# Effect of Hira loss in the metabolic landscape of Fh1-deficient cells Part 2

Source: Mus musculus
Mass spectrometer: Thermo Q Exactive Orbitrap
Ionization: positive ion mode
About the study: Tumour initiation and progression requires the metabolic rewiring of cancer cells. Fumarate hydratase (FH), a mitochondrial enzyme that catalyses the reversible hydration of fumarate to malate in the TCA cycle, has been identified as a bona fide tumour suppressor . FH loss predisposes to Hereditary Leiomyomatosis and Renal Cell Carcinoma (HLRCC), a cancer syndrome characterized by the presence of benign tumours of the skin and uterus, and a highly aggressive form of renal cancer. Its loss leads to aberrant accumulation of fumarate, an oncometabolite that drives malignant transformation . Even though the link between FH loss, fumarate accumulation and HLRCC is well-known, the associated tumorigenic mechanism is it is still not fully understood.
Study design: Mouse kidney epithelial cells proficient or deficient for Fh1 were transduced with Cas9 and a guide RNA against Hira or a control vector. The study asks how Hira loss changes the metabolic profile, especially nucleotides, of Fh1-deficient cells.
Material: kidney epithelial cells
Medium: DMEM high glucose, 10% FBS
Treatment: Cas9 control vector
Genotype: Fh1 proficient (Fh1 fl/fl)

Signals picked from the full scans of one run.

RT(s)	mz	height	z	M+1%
529	247.129	1.0e7	1	10
533	247.058	2.2e6	1	7
533	315.158	1.6e6	-	-
537	423.183	1.8e6	-	-
538	188.103	1.2e7	1	7
538	229.118	2.3e6	-	-
538	180.087	1.9e6	1	7
544	445.165	3.5e6	1	18
545	104.071	1.1e7	1	4
545	190.107	4.5e6	1	9
545	275.135	3.0e6	1	11
550	102.055	2.1e7	-	-
550	235.080	3.1e6	1	10
552	171.113	1.8e7	-	-
552	250.051	2.1e6	1	10
552	212.084	1.4e6	-	-
553	83.060	2.9e6	-	-
554	194.084	8.2e6	1	8
555	212.095	1.8e8	1	9
555	106.086	2.0e6	-	-
555	103.058	1.6e6	1	10
557	120.065	1.9e8	1	0
557	74.060	1.2e7	1	4
557	121.069	8.4e6	1	2
557	133.061	1.7e6	-	-
559	106.086	3.1e6	-	-
560	74.060	1.2e7	1	5
560	203.052	3.3e6	1	9
560	276.191	2.3e6	1	12
563	234.077	4.1e7	-	-
563	236.073	1.9e6	-	-
563	172.116	1.7e6	-	-
567	156.077	1.6e6	-	-
568	349.117	3.2e7	1	12
570	196.064	1.7e6	1	10
571	167.048	3.4e6	-	-
571	343.153	1.7e6	1	9
573	132.066	5.7e7	1	5
573	86.060	1.4e6	-	-
575	133.080	2.5e7	-	-
575	167.048	5.0e6	-	-
575	501.066	1.6e6	-	-
576	156.077	3.4e7	-	-
576	251.036	7.8e6	1	5
576	104.107	5.5e6	-	-
578	126.022	1.1e8	1	2
578	132.071	6.3e6	-	-
578	132.090	1.7e6	-	-
578	108.011	1.5e6	-	-
579	110.071	5.1e6	-	-
580	156.077	3.7e7	-	-
580	132.072	9.8e6	-	-
580	215.069	3.4e6	-	-
581	90.055	6.7e7	1	4
581	132.061	2.7e6	-	-
581	132.059	2.2e6	-	-
581	132.095	1.7e6	-	-
581	132.089	1.6e6	-	-
581	132.087	1.6e6	-	-
583	257.993	1.6e6	-	-
584	132.077	1.6e9	1	4
584	133.074	1.7e7	1	5
584	263.146	1.0e7	1	12
584	258.098	7.6e6	-	-
584	343.164	4.6e6	1	14
584	114.066	4.5e6	-	-
584	259.107	3.8e6	-	-
584	258.223	1.8e6	-	-
584	261.117	1.5e6	-	-
585	389.179	3.6e7	1	14
585	258.091	3.3e6	-	-
586	132.072	8.7e6	-	-
586	132.062	2.9e6	-	-
588	258.110	1.1e9	1	9
588	132.093	4.8e6	-	-
588	646.282	2.0e6	1	39
589	133.080	5.9e7	-	-
589	515.213	4.3e7	1	19
589	133.074	1.4e7	1	6
589	104.107	9.3e6	1	7
589	132.036	2.5e6	-	-
589	184.073	2.2e6	-	-
589	124.999	1.5e6	-	-
590	132.083	5.9e6	-	-
590	83.060	2.9e6	-	-
590	132.085	2.2e6	-	-
590	258.069	1.9e6	-	-
591	129.066	1.4e7	-	-
593	537.194	2.4e6	1	16
593	284.106	1.6e6	-	-
593	132.119	1.5e6	-	-
595	129.066	1.7e7	1	7
595	280.092	5.4e6	1	9
595	469.198	4.6e6	1	18
596	156.077	4.6e7	-	-
599	290.134	1.4e7	1	13
601	146.165	2.1e6	-	-
603	110.027	1.0e7	1	3
604	156.077	5.7e7	1	7
604	110.071	8.4e6	-	-
